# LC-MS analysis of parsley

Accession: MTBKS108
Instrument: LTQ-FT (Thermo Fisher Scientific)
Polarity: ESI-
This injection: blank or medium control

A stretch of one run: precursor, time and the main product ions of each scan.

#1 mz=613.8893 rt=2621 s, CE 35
427.3569 [0.34]
440.3609 [0.21]
471.9072 [0.80]
523.7193 [0.13]
550.0629 [0.52]
569.6661 [1.00]
585.1164 [0.27]
593.1091 [0.10]

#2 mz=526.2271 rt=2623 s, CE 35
381.1534 [0.39]
444.1028 [0.38]
480.0170 [1.00]
481.7037 [0.62]
485.0987 [0.15]
491.3282 [0.13]
507.9156 [0.96]
511.9773 [0.27]

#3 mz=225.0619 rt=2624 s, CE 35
181.1021 [0.03]
207.1015 [1.00]
209.0008 [0.09]

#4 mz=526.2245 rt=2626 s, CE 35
340.2189 [0.19]
355.7873 [0.19]
378.0778 [0.26]
436.1114 [0.22]
446.3523 [0.18]
457.9186 [1.00]
463.8919 [0.35]
466.6697 [0.12]
480.1774 [0.37]
481.9644 [0.19]
507.6081 [0.73]
508.3470 [0.44]
511.0653 [0.30]
517.5803 [0.13]

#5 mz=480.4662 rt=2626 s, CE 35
269.0468 [0.33]
310.3536 [0.28]
343.2371 [0.14]
378.9715 [0.28]
391.8730 [0.45]
396.1029 [0.31]
417.2286 [0.22]
434.0689 [1.00]
434.8194 [0.20]
450.1989 [0.36]
461.9018 [0.82]
462.5678 [0.41]
463.2229 [0.68]
473.2728 [0.20]

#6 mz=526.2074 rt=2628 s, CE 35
306.2094 [0.16]
369.1392 [0.39]
380.1158 [0.50]
443.1160 [0.48]
462.1701 [0.27]
464.2340 [0.13]
465.3137 [0.36]
480.1476 [0.58]
481.8396 [0.58]
482.9484 [0.17]
495.8943 [0.26]
507.8683 [0.63]
509.2337 [1.00]
517.3663 [0.18]

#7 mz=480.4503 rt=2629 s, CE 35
280.9613 [0.17]
311.3542 [0.13]
331.1805 [0.07]
391.0966 [0.06]
392.0203 [0.09]
393.1418 [0.20]
413.2721 [0.34]
416.7482 [0.10]
419.2231 [0.15]
434.0152 [0.54]
435.0404 [0.20]
436.7966 [0.24]
457.6737 [0.37]
462.0270 [1.00]

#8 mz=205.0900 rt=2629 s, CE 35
160.9969 [0.03]
177.0354 [0.02]
187.0741 [1.00]
189.0017 [0.03]

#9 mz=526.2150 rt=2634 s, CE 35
293.1053 [0.27]
372.2476 [0.22]
436.1727 [0.46]
436.9912 [0.59]
438.9883 [0.27]
456.7734 [0.23]
462.2589 [0.46]
480.8586 [0.83]
490.5891 [0.21]
500.9235 [0.41]
507.7908 [1.00]
509.0892 [0.36]
517.5121 [0.27]
524.6495 [0.34]

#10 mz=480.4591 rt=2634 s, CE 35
265.0681 [0.13]
281.0711 [0.17]
282.3308 [0.61]
360.3510 [0.32]
365.8843 [0.19]
394.8214 [0.30]
396.1652 [0.34]
421.3097 [0.14]
434.3597 [0.55]
435.7858 [1.00]
444.2233 [0.12]
460.7547 [0.25]
462.0047 [0.19]
463.0954 [0.54]

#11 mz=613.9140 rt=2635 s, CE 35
261.2966 [0.40]
411.1052 [0.50]
449.7713 [0.36]
524.3123 [0.21]
525.5941 [0.35]
530.0238 [0.23]
531.1018 [0.21]
567.3972 [1.00]
568.1277 [0.51]
572.7863 [0.38]
577.4570 [0.48]
588.6548 [0.69]
594.7388 [0.59]
596.0629 [0.59]

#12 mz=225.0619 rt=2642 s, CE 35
181.1704 [0.03]
207.0204 [1.00]
209.0572 [0.13]

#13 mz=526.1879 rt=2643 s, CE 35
330.0983 [0.17]
364.3184 [0.15]
414.9335 [0.12]
438.2935 [0.34]
462.9722 [0.15]
479.7794 [0.44]
482.0424 [0.17]
484.4750 [0.22]
497.9409 [0.24]
507.9053 [1.00]
524.6682 [0.72]

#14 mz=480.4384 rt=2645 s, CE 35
281.0238 [0.21]
308.1746 [0.13]
370.4003 [0.16]
376.2266 [0.14]
384.0538 [0.22]
394.3174 [0.13]
412.9386 [0.46]
417.4076 [0.20]
421.9090 [0.36]
434.1248 [0.70]
435.1774 [0.39]
436.0862 [1.00]
465.7720 [0.21]
470.8678 [0.30]

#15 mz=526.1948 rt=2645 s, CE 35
243.0595 [0.48]
404.3008 [0.73]
437.2453 [0.53]
451.7235 [0.30]
458.0005 [0.38]
466.2695 [0.36]
479.0759 [0.36]
480.2325 [0.48]
482.1339 [1.00]
495.7490 [0.59]
497.3116 [0.64]
504.7840 [0.51]
507.7834 [1.00]
508.4832 [0.48]

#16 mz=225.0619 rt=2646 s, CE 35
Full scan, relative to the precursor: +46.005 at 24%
207.0962 [1.00]
209.0824 [0.13]

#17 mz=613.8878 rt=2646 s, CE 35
523.7197 [0.16]
539.6154 [0.53]
569.7842 [0.13]
580.8805 [0.30]
585.4550 [0.41]
588.7265 [0.48]
595.3060 [0.34]
596.0107 [1.00]

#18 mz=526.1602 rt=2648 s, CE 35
372.3231 [0.28]
392.8246 [0.40]
441.7593 [0.21]
446.4882 [0.28]
449.7706 [0.11]
458.0960 [0.18]
479.9969 [0.37]
480.9619 [0.13]
482.3189 [0.27]
483.4424 [0.18]
490.2762 [0.15]
503.2287 [0.62]
508.0635 [1.00]
517.3409 [0.90]

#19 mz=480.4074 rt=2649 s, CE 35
280.1299 [0.41]
281.0040 [0.14]
310.7122 [0.20]
332.1730 [0.18]
380.3055 [0.43]
384.1687 [0.23]
401.1670 [0.20]
419.0064 [0.49]
434.2766 [1.00]
435.1305 [0.14]
436.0010 [0.28]
440.1465 [0.34]
461.9380 [0.86]
462.9769 [0.48]

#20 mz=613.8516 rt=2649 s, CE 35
430.2943 [0.20]
453.9003 [0.37]
506.0381 [0.20]
529.2049 [0.46]
552.1782 [0.56]
552.9800 [0.25]
567.7999 [0.32]
570.1250 [1.00]
574.6596 [0.15]
586.8014 [0.35]
595.8018 [0.79]
605.6193 [0.49]

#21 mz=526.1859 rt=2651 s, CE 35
281.9831 [0.26]
322.1012 [0.26]
388.8342 [0.48]
423.2047 [0.35]
430.1669 [0.28]
457.9445 [0.34]
467.9320 [0.40]
470.1571 [0.30]
479.9353 [0.98]
481.8977 [0.53]
496.3843 [0.39]
506.2216 [0.49]
508.0781 [1.00]
508.8226 [0.57]

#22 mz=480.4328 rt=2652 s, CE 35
275.1801 [0.07]
339.8974 [0.13]
349.2437 [0.12]
362.0672 [0.05]
376.2502 [0.21]
404.8649 [0.23]
420.0950 [0.18]
433.6744 [0.46]
437.0280 [0.11]
444.0648 [0.26]
457.0255 [0.09]
462.9224 [1.00]

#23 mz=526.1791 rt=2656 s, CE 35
305.1685 [0.16]
382.2491 [0.32]
435.9453 [0.38]
479.9326 [1.00]
482.1544 [0.15]
483.3074 [0.19]
489.5926 [0.40]
502.1681 [0.52]
506.5990 [0.49]
508.0905 [0.93]
510.7682 [0.26]
516.3923 [0.43]

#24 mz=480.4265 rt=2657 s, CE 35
230.0697 [0.38]
279.0541 [0.61]
281.1518 [0.30]
338.3216 [0.41]
366.9614 [0.33]
394.0716 [0.69]
418.2046 [0.39]
434.1353 [0.89]
435.1840 [0.33]
436.0534 [0.39]
437.0453 [1.00]
440.2406 [0.47]
453.1548 [0.47]
463.2446 [0.34]

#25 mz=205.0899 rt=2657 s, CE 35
161.0127 [0.03]
187.1264 [1.00]

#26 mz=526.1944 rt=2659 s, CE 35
364.3629 [1.00]
393.1234 [0.48]
408.0422 [0.65]
452.1108 [0.63]
458.2831 [0.89]
471.1133 [0.29]
480.3892 [0.71]
482.7995 [1.00]
497.5587 [0.68]
503.8345 [0.29]
506.0992 [0.70]
507.7857 [0.88]
508.8168 [1.00]
517.3032 [0.64]

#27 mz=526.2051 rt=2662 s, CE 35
352.0385 [0.06]
420.3794 [0.10]
428.2266 [0.22]
436.0077 [0.09]
438.8469 [0.15]
443.9621 [0.12]
458.1582 [0.06]
462.1965 [0.24]
480.2908 [1.00]
481.9056 [0.12]
482.8671 [0.15]
506.3732 [0.09]
507.8613 [0.38]
516.8372 [0.28]

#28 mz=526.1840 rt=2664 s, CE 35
373.9833 [0.64]
381.0237 [0.16]
421.8218 [0.65]
436.1727 [0.25]
446.4601 [0.42]
462.7648 [0.63]
480.1450 [0.74]
481.2607 [0.15]
481.8723 [0.75]
500.7751 [0.27]
503.2924 [0.60]
507.7708 [1.00]
517.9822 [0.19]

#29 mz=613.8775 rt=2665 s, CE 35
494.2286 [0.20]
499.7377 [0.48]
525.4027 [0.26]
534.4590 [0.80]
567.6854 [1.00]
568.9608 [0.22]
569.8398 [0.49]
577.4505 [0.68]
583.3139 [0.21]
595.1198 [0.26]

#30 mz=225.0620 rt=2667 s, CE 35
207.0164 [1.00]
209.0143 [0.12]

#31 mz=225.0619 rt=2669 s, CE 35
207.0373 [1.00]
209.0855 [0.15]

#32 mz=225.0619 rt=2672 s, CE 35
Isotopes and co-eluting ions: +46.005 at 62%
207.0176 [1.00]
209.0831 [0.08]

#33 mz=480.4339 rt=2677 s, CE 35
331.1852 [0.19]
336.9571 [0.17]
344.1398 [0.24]
365.0475 [0.20]
401.4332 [0.17]
406.2881 [0.23]
407.0044 [0.27]
433.7797 [0.18]
434.4607 [0.20]
435.3871 [0.83]
437.1044 [0.37]
444.3310 [0.17]
461.9513 [0.96]
462.8721 [1.00]

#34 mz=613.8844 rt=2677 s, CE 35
302.2056 [0.33]
417.0132 [0.16]
512.7899 [0.16]
523.2315 [0.36]
529.6782 [0.23]
567.5955 [1.00]
571.3275 [0.31]
576.2686 [0.42]
578.1266 [0.60]
583.5458 [0.18]
595.9933 [0.24]
596.9201 [0.17]
603.6357 [0.36]
605.4012 [0.61]

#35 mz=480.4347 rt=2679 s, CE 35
376.0106 [0.10]
385.4013 [0.08]
389.9658 [0.15]
392.1222 [0.28]
394.1217 [0.11]
407.0338 [0.13]
409.1671 [0.09]
412.0000 [0.11]
418.2540 [0.17]
434.0056 [0.23]
436.9499 [0.31]
447.8131 [0.15]
461.8262 [0.67]
462.8728 [1.00]

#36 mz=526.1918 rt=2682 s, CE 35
337.9561 [0.20]
353.2738 [0.13]
422.0960 [0.30]
439.1406 [0.13]
448.3723 [0.12]
467.2419 [0.15]
479.7599 [0.16]
481.7776 [0.40]
489.9848 [0.30]
496.3986 [0.13]
502.9437 [0.60]
508.0592 [1.00]
508.9727 [0.15]
510.7746 [0.13]

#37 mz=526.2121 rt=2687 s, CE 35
188.8297 [0.20]
356.0424 [0.11]
404.2003 [0.08]
448.2699 [0.07]
459.0599 [0.15]
480.0009 [0.47]
481.3510 [0.29]
482.1122 [0.09]
489.1113 [0.15]
493.9956 [1.00]
507.8187 [0.60]
509.3078 [0.10]
516.3000 [0.26]
517.0512 [0.32]

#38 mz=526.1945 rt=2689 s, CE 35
330.9532 [0.14]
426.7137 [0.09]
443.1138 [0.12]
458.0815 [0.11]
475.4822 [0.12]
479.9512 [1.00]
482.5567 [0.30]
489.4258 [0.10]
493.7399 [0.38]
498.1188 [0.23]
503.5803 [0.43]
507.2400 [0.36]
508.1687 [0.25]
516.9203 [0.10]

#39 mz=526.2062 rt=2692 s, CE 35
374.1451 [0.13]
385.9584 [0.31]
431.3602 [0.12]
437.7393 [0.32]
451.4596 [0.18]
479.9332 [1.00]
482.2935 [0.20]
483.1115 [0.12]
490.7010 [0.18]
498.2706 [0.32]
506.0629 [0.33]
507.9850 [0.62]
508.6915 [0.21]
517.1602 [0.17]

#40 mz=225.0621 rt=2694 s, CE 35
207.0425 [1.00]
209.0683 [0.06]

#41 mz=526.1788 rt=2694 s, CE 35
398.1483 [0.39]
436.1002 [0.09]
436.9766 [0.14]
457.9599 [0.16]
480.1301 [1.00]
482.1024 [0.30]
482.8529 [0.16]
494.3107 [0.29]
496.7263 [0.08]
507.5791 [0.53]
508.3281 [0.39]
510.9879 [0.20]
516.3234 [0.22]
517.0404 [0.23]

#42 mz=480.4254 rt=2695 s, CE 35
370.3047 [0.31]
408.0011 [0.67]
412.4724 [0.32]
420.0170 [0.41]
432.9520 [0.19]
434.3780 [0.89]
435.1098 [0.95]
435.7751 [0.77]
438.1991 [0.22]
462.0779 [0.52]
463.1665 [0.74]
465.0334 [1.00]
470.7426 [0.44]
471.8926 [0.60]

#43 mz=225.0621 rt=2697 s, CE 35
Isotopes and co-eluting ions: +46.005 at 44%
207.0278 [1.00]
209.0316 [0.09]

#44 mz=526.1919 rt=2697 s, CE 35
292.0234 [0.17]
340.2089 [0.20]
439.1160 [0.16]
452.2104 [0.26]
458.1721 [0.53]
465.0449 [0.25]
480.1899 [0.39]
481.7702 [1.00]
482.9609 [0.36]
490.1363 [0.20]
507.8451 [0.98]
508.9658 [0.17]
510.8561 [0.57]
517.1196 [0.25]

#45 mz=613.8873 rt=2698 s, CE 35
348.1454 [0.36]
513.3954 [0.45]
529.9062 [0.14]
536.1594 [0.40]
539.4780 [0.35]
540.3951 [1.00]
567.5835 [0.85]
569.5966 [0.36]
582.0712 [0.48]
583.1931 [0.36]
590.7546 [0.15]
595.1642 [0.19]
596.4052 [0.70]
605.0069 [0.79]

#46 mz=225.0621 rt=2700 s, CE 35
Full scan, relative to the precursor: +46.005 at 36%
207.1673 [1.00]
208.9471 [0.07]

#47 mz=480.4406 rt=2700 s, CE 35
222.0965 [0.19]
406.0096 [0.34]
407.2983 [0.11]
416.8907 [0.52]
434.0954 [0.76]
435.1425 [0.18]
436.0788 [1.00]
436.9701 [0.28]
439.4208 [0.12]
458.8518 [0.23]
461.0158 [0.58]
461.9848 [0.52]
463.3838 [0.18]
470.7949 [0.67]

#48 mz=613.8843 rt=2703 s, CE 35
279.0526 [0.36]
338.0169 [0.32]
368.4106 [0.31]
468.4751 [0.09]
539.2799 [0.38]
545.8190 [0.16]
552.8036 [0.27]
554.0406 [0.44]
567.1481 [0.10]
568.0757 [0.63]
569.2497 [0.11]
590.4726 [0.63]
595.6389 [1.00]

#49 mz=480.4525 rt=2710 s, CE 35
162.9597 [0.35]
209.2501 [0.41]
287.2196 [0.21]
390.8822 [0.29]
393.3885 [0.23]
395.3675 [0.41]
404.0368 [0.53]
408.9528 [0.20]
435.0110 [0.54]
435.8175 [0.79]
444.4569 [0.38]
447.9156 [1.00]
461.4572 [0.35]
463.3554 [0.31]

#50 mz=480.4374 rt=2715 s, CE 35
281.1906 [0.23]
285.3479 [0.20]
293.8650 [0.51]
303.1131 [0.35]
373.9812 [0.20]
392.3399 [0.38]
397.0652 [0.26]
412.0544 [0.20]
417.1509 [0.13]
419.2755 [0.28]
433.9965 [1.00]
434.9506 [0.35]
435.8635 [0.50]
463.1431 [0.71]

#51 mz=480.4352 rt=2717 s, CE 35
308.2166 [0.13]
352.7360 [0.15]
374.1989 [0.30]
385.1465 [0.29]
420.3252 [0.21]
421.2799 [0.24]
433.9429 [1.00]
434.8195 [0.40]
436.1572 [0.39]
448.2308 [0.20]
452.3392 [0.13]
461.9655 [0.70]
463.2068 [0.12]
471.2610 [0.51]

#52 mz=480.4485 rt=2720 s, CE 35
298.1392 [0.29]
304.2386 [0.49]
334.3206 [0.23]
343.2796 [0.20]
344.0258 [0.26]
350.9393 [0.51]
391.1218 [0.26]
412.0295 [0.77]
423.7325 [0.19]
434.0127 [0.85]
443.7672 [0.80]
454.7445 [0.25]
461.6864 [1.00]
462.2934 [0.45]

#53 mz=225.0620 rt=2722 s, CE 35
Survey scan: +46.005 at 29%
207.0114 [1.00]
209.0526 [0.03]

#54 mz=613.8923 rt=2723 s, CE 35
329.1403 [0.17]
406.9704 [0.46]
451.4398 [0.36]
507.8885 [0.20]
533.8724 [0.24]
549.4597 [1.00]
559.0364 [0.29]
570.1946 [0.30]
575.6517 [0.83]
576.2534 [0.23]
578.3822 [0.55]
590.5438 [0.52]
595.9112 [0.26]
604.3723 [0.32]

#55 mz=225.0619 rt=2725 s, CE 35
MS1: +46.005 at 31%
207.0075 [1.00]
209.0686 [0.06]

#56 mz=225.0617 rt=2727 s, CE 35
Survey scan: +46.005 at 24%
207.0712 [1.00]
209.0288 [0.05]

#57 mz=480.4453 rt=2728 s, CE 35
312.8263 [0.20]
323.9670 [0.15]
392.3442 [0.16]
406.8750 [0.22]
411.8161 [0.51]
417.1769 [0.19]
434.2706 [1.00]
435.0534 [0.71]
436.1963 [0.66]
441.4235 [0.28]
443.8811 [0.24]
460.9996 [0.20]
461.9072 [0.86]
463.0403 [0.14]

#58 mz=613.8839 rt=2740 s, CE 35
183.0476 [0.42]
358.1090 [0.52]
407.3040 [0.49]
474.2219 [0.22]
498.8206 [0.29]
511.3162 [0.45]
524.0431 [0.24]
539.6683 [0.77]
553.4925 [0.28]
554.2284 [0.54]
590.3546 [0.22]
595.6537 [0.97]
596.4952 [0.27]
603.7165 [1.00]

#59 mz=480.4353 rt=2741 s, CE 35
169.0769 [0.31]
282.7479 [0.28]
307.8235 [0.40]
320.9541 [0.38]
384.0675 [0.34]
390.0290 [0.49]
390.8734 [0.80]
399.2916 [0.29]
434.5247 [1.00]
435.3763 [0.49]
436.4978 [0.43]
437.1875 [0.99]
444.1020 [0.86]
463.7396 [0.65]

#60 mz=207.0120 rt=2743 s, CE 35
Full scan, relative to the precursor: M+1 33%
121.1300 [0.11]
127.1176 [0.04]
143.1805 [0.44]
147.0081 [0.21]
163.0137 [1.00]
179.1125 [0.14]
180.9850 [0.21]
188.9841 [0.37]
